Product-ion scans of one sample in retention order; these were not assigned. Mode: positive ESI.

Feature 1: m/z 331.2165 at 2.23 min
91.0552:822 92.0572:253 98.9862:887 149.0234:671 150.0281:432 176.9888:434 206.0924:290 254.9931:245 295.1972:827 314.1475:999

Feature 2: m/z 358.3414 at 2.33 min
59.0635:142 88.1131:56 256.9639:212 341.0945:999 358.3395:205

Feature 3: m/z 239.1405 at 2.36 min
84.0796:56 105.0340:205 127.0524:136 155.0415:60 155.0491:72 155.0951:68 163.0771:234 197.0918:198 197.1469:62 239.1378:999

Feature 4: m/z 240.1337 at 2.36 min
85.0401:659 89.0631:221 127.0854:999 163.0742:157 180.9708:166 181.0955:299 195.1263:310 198.1226:278 223.1148:447 223.1569:313

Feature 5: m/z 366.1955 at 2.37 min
88.1131:349 201.0502:175 223.1048:95 279.0944:999 279.1971:80 306.2399:112 324.1786:96 348.3218:79 349.2892:109 366.1992:372

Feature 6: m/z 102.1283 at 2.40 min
60.0474:610 60.0839:305 102.1283:999

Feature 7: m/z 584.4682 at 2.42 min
133.0856:28 177.1123:20 184.0747:28 371.2234:33 497.2862:33 525.3741:90 526.3738:331 554.3282:20 567.4473:209 584.4725:999

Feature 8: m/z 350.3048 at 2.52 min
88.1137:153 98.9863:86 176.9874:73 267.1453:80 308.1924:55 332.9486:100 333.0002:166 333.2127:135 333.2981:149 350.3005:999

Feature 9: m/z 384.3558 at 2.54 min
59.0628:999 88.1146:586 102.1294:261 227.1264:395 255.1244:540 288.9241:209 288.9392:320 297.2323:374 349.0293:252 367.2732:365

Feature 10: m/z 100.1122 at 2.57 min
55.0579:999 83.0877:814 100.1141:867

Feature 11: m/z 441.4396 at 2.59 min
59.0621:183 88.1139:759 321.2152:999 381.2352:269 381.2619:54 383.3032:288 399.2272:110 441.4430:785

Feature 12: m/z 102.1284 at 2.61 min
60.0480:842 60.0834:311 102.1288:999

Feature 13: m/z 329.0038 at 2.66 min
98.9854:999 174.9926:407 176.9877:309 181.0553:46 251.0022:327 252.9967:327 294.2108:58 312.1615:160 329.0041:924

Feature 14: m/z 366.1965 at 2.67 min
88.1139:426 201.0479:77 223.1119:89 279.0930:999 283.1763:55 349.2863:75 366.2007:351

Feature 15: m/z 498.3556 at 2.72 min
216.0620:108 294.3153:257 312.3268:133 448.3169:116 466.3277:999 498.3571:63

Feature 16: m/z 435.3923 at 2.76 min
88.1148:43 123.1178:42 296.2549:43 352.1864:18 352.2068:20 352.2205:29 362.3029:213 375.0970:17 417.3373:21 435.3930:999

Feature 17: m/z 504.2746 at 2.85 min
161.9663:50 236.0004:22 441.8243:25 443.2207:502 461.2439:27 504.2778:999

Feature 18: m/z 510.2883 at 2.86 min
104.1078:149 124.9980:18 167.9791:59 184.0729:169 449.2397:387 492.3452:44 493.4107:36 510.2916:999

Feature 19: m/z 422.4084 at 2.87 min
70.0672:97 151.0927:62 279.1580:80 319.2947:79 327.0352:69 334.3169:75 339.1504:59 365.3482:61 379.3630:334 422.4131:999

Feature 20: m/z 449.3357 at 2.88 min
59.0635:451 123.1142:62 236.1428:43 264.0987:45 295.3144:104 386.3553:18 449.3386:999

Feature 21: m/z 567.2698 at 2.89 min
102.1301:138 443.2173:527 443.2357:324 461.2316:668 466.2961:80 466.3248:236 504.2844:895 507.2619:83 507.2926:357 567.2697:999

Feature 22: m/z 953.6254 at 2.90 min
445.2671:186 488.3098:999 953.6285:886

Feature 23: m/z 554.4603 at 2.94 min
207.0315:88 223.0630:218 266.9982:163 281.0507:200 355.0689:652 371.1006:999 519.1371:55 537.1500:99 537.4336:252 554.4618:633

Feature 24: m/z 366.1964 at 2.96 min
88.1128:382 201.0471:119 223.1073:84 279.0920:999

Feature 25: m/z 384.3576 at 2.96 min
59.0631:999 73.0329:173 88.1137:449 100.1138:140 102.1289:725 227.1243:288 255.1224:327 288.9280:223 297.2353:247 324.2321:794

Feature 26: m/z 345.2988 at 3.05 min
57.0736:90 95.0843:80 123.1182:64 137.1261:54 253.2545:271 271.2634:84 283.2574:73 327.2888:999 328.0185:147 328.0797:548

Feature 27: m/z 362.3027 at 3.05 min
253.2520:186 283.2619:44 327.2883:999 345.2979:565

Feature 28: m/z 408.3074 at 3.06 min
81.0204:102 149.0229:320 178.1205:61 221.1733:595 250.1766:845 266.1720:301 362.3016:198 391.2841:168 406.2928:187 408.3069:999

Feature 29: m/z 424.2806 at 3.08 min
239.1475:92 323.2248:999 341.2342:50 364.2513:56 383.2444:90 407.3376:50 424.2787:103

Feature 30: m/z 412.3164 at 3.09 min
89.0625:70 100.1122:229 275.2589:579 330.2376:41 330.2521:89 351.3092:70 352.3099:999 395.2851:42 412.3136:435

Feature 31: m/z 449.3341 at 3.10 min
59.0635:423 104.9909:87 315.2305:81 366.1237:45 367.2790:999 376.3177:137 389.2546:683 407.2518:112 449.3351:995

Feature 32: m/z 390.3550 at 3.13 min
88.1141:181 111.0439:111 117.0558:142 313.2756:350 316.2383:124 330.2424:999 349.0618:294 355.2826:608 355.3321:132 390.3596:595

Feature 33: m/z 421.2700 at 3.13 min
112.9993:230 169.0258:826 285.9837:163 309.2024:182 313.9909:219 326.0419:314 338.1993:354 339.2037:922 380.2419:161 421.2687:999

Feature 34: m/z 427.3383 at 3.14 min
82.9440:79 175.0462:111 307.2459:745 326.2340:47 345.1865:88 349.2607:49 367.2701:165 367.2986:208 409.2742:62 427.3339:999

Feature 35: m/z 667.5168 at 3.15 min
309.2098:205 323.2259:322 383.2465:43 607.4944:308 667.5157:999

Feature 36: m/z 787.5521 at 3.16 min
309.2105:174 367.2849:43 383.2489:80 443.2661:930 635.4903:55 653.4993:62 667.5165:124 727.5392:281 787.5591:999

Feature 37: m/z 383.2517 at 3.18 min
323.2253:999 383.2516:337

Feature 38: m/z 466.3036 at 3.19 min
294.3139:875 312.3269:619 324.2299:140 406.2103:246 406.2321:979 421.2632:139 431.2622:999 448.3160:739 449.2696:228 449.3402:192

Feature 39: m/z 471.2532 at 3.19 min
323.2189:80 327.2912:76 328.2921:557 413.2678:131 436.2925:204 454.2348:33 454.2976:178 471.2518:999

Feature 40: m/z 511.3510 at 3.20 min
59.0635:199 184.0727:45 227.0600:23 323.2257:22 367.2856:23 370.3395:118 391.2623:24 451.2643:29 493.3412:84 511.3486:999

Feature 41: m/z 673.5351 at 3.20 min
329.2418:999 367.2791:202 389.2649:67 613.4962:266 673.5347:659

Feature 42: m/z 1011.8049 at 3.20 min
309.2084:52 667.5146:940 727.5372:107 951.7884:54 1011.8083:999

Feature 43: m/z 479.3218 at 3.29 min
59.0635:191 88.1135:999 89.1167:231 479.3245:774

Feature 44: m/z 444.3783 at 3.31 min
59.0635:353 315.1816:19 323.2286:19 324.2330:32 427.3043:33 444.3781:999

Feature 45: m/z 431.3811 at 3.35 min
88.1133:125 216.1425:118 256.1651:99 271.9427:89 312.3002:119 373.1934:871 388.2152:431 401.2195:516 416.2415:999 431.3811:867

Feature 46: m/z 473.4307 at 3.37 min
88.1131:196 301.1437:40 413.2643:999

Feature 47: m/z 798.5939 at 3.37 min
149.0232:247 167.0343:67 279.1588:103 391.2833:999 798.5833:216

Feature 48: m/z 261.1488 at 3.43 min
88.1151:162 98.9767:999 99.9816:301 141.0063:132 159.0046:124 159.0315:408 159.9968:156 160.0352:151 201.0276:140 201.0655:256

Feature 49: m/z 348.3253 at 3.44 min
86.0977:43 88.1112:48 98.9864:179 113.0583:76 176.9889:103 253.0005:90 287.9325:36 331.0004:338 331.1433:34 348.3257:999

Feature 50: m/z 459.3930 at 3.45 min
59.0619:201 88.1126:30 304.8932:37 339.2870:69 376.2176:31 399.2877:50 399.3082:32 400.3284:43 442.3067:34 459.3914:999

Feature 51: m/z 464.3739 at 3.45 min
74.0981:435 88.1130:60 423.3208:999 429.0907:93 447.1002:63 464.3704:859

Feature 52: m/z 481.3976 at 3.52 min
88.1139:504 89.1175:167 90.1194:60 340.2923:80 340.3072:80 413.2469:66 421.1763:67 421.3081:209 464.4037:287 481.4039:999

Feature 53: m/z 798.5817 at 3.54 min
149.0227:210 167.0337:62 279.1585:90 391.2831:999 798.5803:189

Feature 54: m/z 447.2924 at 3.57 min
230.1517:705 308.9963:314 341.0168:836 348.3263:789 387.0228:433 389.2236:999 391.2395:448 406.3171:456 429.0862:617 432.2686:471

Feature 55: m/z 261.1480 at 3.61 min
98.9765:999 99.9789:228 140.0019:263 141.0070:175 141.0412:125 158.9970:135 159.0323:206 159.9963:138 160.0369:178 201.0630:135

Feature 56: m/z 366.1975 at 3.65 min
88.1135:294 201.0453:114 223.1102:84 279.0924:999 349.2994:61 366.1982:298

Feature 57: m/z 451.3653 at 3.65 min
59.0625:999 60.0675:185 60.0837:174 88.1115:67 149.0237:105 226.9099:65 286.9789:97 330.9648:104 391.2242:85 434.3257:179

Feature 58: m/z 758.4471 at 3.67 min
88.1129:86 184.0722:155 281.0487:14 281.0571:10 413.2607:12 414.2798:17 503.1211:19 617.4753:27 714.2569:13 758.4441:999

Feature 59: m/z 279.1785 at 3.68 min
88.1127:140 98.9765:999 149.0238:723 158.9964:452 159.0334:595 201.0466:463 205.0858:66 219.0174:73 219.0540:198 219.0898:128

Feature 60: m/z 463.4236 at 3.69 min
88.1133:62 123.1166:25 314.0054:20 324.2861:15 342.0306:21 390.3403:157 430.0808:12 430.0923:38 446.1205:32 463.4258:999

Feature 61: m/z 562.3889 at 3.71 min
88.1100:13 347.3289:18 390.3670:27 421.3666:235 457.2177:13 501.3251:17 502.0986:10 502.2797:12 544.3752:132 562.3900:999

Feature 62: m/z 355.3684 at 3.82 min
88.1134:30 199.0721:24 266.9976:33 295.1889:33 295.1997:45 324.3247:560 324.3512:60 337.3418:45 338.3398:179 355.3682:999

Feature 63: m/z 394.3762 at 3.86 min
59.0624:229 149.0227:738 150.0271:748 151.0266:999 152.0312:354 169.0379:233 282.1682:169 377.2585:371 377.3246:176 394.3806:182

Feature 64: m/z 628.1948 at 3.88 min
207.0318:82 223.0629:246 266.9977:191 281.0503:212 341.0179:232 355.0698:932 371.0999:999 429.0865:158 445.1178:233 628.1906:727

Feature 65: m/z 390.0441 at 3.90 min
88.1140:814 100.1150:402 271.9432:238 311.2907:340 329.9127:263 348.9966:450 349.0546:450 355.2903:999 373.1917:465 373.2937:652

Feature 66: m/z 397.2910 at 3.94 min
88.1135:40 155.0301:93 169.0947:32 173.0417:158 256.9583:13 285.1649:201 296.1828:36 300.9958:17 337.0561:20 397.2918:999

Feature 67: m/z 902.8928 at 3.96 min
767.2855:94 768.2887:47 807.3169:68 885.3629:999 886.3664:838

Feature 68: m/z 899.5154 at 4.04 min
888.3724:62 891.3673:999 892.3540:55 892.3774:107

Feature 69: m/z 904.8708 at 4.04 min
769.2919:68 809.3235:55 885.3620:288 886.3663:83 887.3693:999 888.3720:219 904.8673:103

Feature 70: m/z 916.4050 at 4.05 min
767.2821:40 885.3588:999 902.3899:81 907.3361:83 916.4012:237

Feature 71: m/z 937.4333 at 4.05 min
885.3612:999 886.3587:44 902.3849:215 937.4307:88

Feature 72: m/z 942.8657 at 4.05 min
767.2775:42 885.3620:390 904.3376:999 942.8598:742

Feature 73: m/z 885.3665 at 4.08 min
119.0866:11 571.1628:18 611.1932:9 649.2093:56 689.2408:68 729.2718:23 767.2864:155 807.3184:123 882.5351:15 885.3625:999

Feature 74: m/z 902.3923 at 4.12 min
689.2410:46 767.2861:113 807.3183:92 885.3632:999 902.3900:118

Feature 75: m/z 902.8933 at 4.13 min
689.2386:40 767.2869:92 768.2867:47 807.3181:69 885.3645:999 886.3676:859

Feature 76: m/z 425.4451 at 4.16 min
88.1134:999 102.1283:72 239.1497:103 240.1513:97 338.3443:67 408.3363:89 425.4454:628

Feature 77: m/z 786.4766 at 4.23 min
184.0718:498 335.2601:347 337.2727:317 396.2908:158 601.5145:630 726.1517:346 726.3468:99 726.3918:297 769.4953:127 786.4774:999

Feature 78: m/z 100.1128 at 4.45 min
53.0415:41 55.0580:999 83.0869:786 100.1151:875

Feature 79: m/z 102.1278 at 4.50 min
60.0482:623 60.0846:329 102.1296:999

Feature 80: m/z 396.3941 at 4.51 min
59.0634:999 338.3421:154 396.3944:821

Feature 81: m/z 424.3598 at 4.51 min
89.0573:94 133.0821:150 149.0264:116 239.1513:586 323.2254:130 341.2406:67 391.2712:36 407.3229:54 407.3377:384 424.3596:999

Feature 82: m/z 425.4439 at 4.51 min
88.0764:48 88.1141:999 425.4480:278

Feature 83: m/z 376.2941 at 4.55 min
88.1153:151 99.0479:48 256.9641:163 256.9862:39 274.9386:54 341.2028:90 341.2651:60 341.3035:157 359.3126:238 376.2979:999

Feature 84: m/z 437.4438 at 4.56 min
88.1134:406 100.1137:838 149.0241:332 150.0268:259 279.1619:154 350.3445:165 391.2862:101 392.2855:567 420.3141:162 437.4435:999

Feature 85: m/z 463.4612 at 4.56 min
123.1143:16 248.0700:18 330.1464:18 342.0117:17 390.3739:100 403.2914:22 428.2513:286 446.1173:31 446.4438:37 463.4614:999

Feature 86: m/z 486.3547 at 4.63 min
88.1139:329 102.1272:32 217.9606:36 261.9477:76 399.2520:42 426.3177:70 426.3392:224 426.3539:54 469.1783:57 486.3517:999

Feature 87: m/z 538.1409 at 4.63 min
207.0327:397 223.0629:690 281.0498:999 297.0833:123 299.0599:120 341.0164:130 400.9843:109 503.1001:247 521.1182:977 538.1475:569

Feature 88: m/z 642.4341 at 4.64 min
105.0705:61 239.2375:185 367.2862:65 385.2951:474 487.3449:252 505.3473:862 527.3906:41 582.4185:35 625.4070:560 642.4348:999

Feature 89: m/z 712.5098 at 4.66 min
88.1131:106 262.2459:27 365.2255:24 413.2800:21 414.2719:21 597.4864:31 677.4689:22 694.5028:22 694.5586:47 712.5139:999

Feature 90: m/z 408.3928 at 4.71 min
149.0239:999 167.0343:145 279.1592:98 391.2862:514

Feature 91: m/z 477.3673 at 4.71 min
59.0634:301 86.0964:18 255.1250:31 394.2231:13 477.3721:999

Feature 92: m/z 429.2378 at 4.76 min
59.0620:14 88.1149:52 89.1152:13 101.1151:28 165.0890:18 272.1672:30 383.3281:62 383.3425:14 394.2397:27 429.2421:999

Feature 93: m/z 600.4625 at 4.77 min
133.0820:43 343.0689:25 405.3447:35 415.2498:135 415.2693:25 504.4684:66 505.1602:100 506.4768:61 582.4517:49 600.4609:999

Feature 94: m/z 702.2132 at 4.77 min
223.0623:102 267.0010:124 281.0475:167 297.0797:105 341.0173:255 355.0678:560 371.1000:493 429.0881:366 445.1187:340 702.2125:999

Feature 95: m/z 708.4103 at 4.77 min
88.1148:136 184.0671:62 262.2485:39 357.0653:46 503.4525:297 517.4587:143 567.4293:29 593.5093:59 610.4774:30 708.4122:999

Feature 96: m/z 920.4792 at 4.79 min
505.1975:999 833.4115:64 833.4367:259 833.4786:115 860.4857:67

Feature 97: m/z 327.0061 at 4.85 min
88.1137:149 98.9848:900 100.1121:93 152.0667:114 153.0692:249 174.9929:824 228.0888:140 233.0318:113 250.9977:732 327.0097:999

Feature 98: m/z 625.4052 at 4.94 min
105.0695:158 504.4614:197 519.3570:50 625.4089:999

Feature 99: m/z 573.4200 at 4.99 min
149.0746:48 366.3370:138 413.2648:200 440.4106:71 443.3622:999 500.4077:75 538.4529:91 555.3928:75 555.4174:420 556.3038:53

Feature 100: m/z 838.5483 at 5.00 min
339.2894:999 385.2718:487 561.4816:70 561.5145:76 653.5344:78 695.5079:269 803.5060:132 803.5346:98 821.5372:378 838.5482:965

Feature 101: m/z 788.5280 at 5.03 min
184.0724:712 590.5488:83 599.4954:304 603.5344:999 608.5614:134 626.5686:73 708.5709:350 728.3906:84 770.6108:264 786.0662:76

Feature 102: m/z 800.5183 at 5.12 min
149.0233:334 313.2722:222 391.2861:543 392.2840:999 393.2864:607 523.4660:310 713.4304:242 720.5504:220 782.5869:201 800.5198:580

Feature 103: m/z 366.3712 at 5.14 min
88.1132:328 181.0690:35 201.0487:91 223.1111:57 279.0932:752 283.1697:35 284.2934:404 366.3726:999

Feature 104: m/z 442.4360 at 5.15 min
59.0637:704 88.1134:200 100.1131:103 102.1272:95 165.0885:46 407.2645:54 425.3111:83 425.3499:37 442.4338:999

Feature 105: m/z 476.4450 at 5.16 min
86.0954:245 88.1140:306 133.0855:108 364.1705:296 389.2392:184 393.2237:185 394.2578:123 459.2643:400 459.3354:267 459.4171:999

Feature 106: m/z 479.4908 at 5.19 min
88.1131:999 89.1160:251 479.4909:832

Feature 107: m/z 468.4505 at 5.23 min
59.0638:248 88.1123:73 89.0616:52 133.0857:162 177.1157:101 283.1743:999 381.2229:55 451.3607:338 468.4528:286

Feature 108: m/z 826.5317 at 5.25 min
184.0750:424 311.2571:713 313.2736:919 436.3458:587 549.4901:999 567.4893:557 739.4517:495 746.5591:528 746.5848:857 808.5737:457

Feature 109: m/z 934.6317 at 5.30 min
471.2322:66 527.2944:118 544.4859:40 637.3068:61 675.3641:48 693.3645:79 749.4199:166 805.4971:42 874.4840:55 934.6377:999

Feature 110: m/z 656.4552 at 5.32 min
104.1058:25 105.0730:35 309.0314:19 309.0482:25 591.3732:65 597.3608:55 597.3830:227 621.4094:27 639.4156:36 656.4631:999

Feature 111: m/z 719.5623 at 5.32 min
184.0731:321 282.2805:82 283.2833:61 308.2948:21 309.2973:51 604.5352:86 719.5670:999

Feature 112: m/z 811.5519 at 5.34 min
339.2879:53 340.2924:46 625.5178:99 626.5217:999

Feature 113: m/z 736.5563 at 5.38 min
184.0725:232 595.4686:343 678.5051:999

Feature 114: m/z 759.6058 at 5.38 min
184.0721:335 654.5231:98 672.5362:50 701.5549:999

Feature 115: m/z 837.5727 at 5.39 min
651.5329:108 652.5339:999

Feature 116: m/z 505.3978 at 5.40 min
58.0667:28 59.0634:419 123.1186:81 149.0205:74 366.3222:70 432.3798:277 432.4004:189 505.3960:999

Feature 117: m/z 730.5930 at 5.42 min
59.0630:23 184.0730:40 264.2653:53 265.2694:22 492.4737:65 550.5455:32 654.5237:138 672.5340:39 712.5950:112 730.5881:999

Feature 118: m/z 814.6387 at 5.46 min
184.0724:693 616.5595:153 628.5403:250 629.5372:999 634.5765:193 727.4635:153 734.6119:521 755.5634:121 756.5488:236 796.6273:658

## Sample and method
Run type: pooled QC
Study: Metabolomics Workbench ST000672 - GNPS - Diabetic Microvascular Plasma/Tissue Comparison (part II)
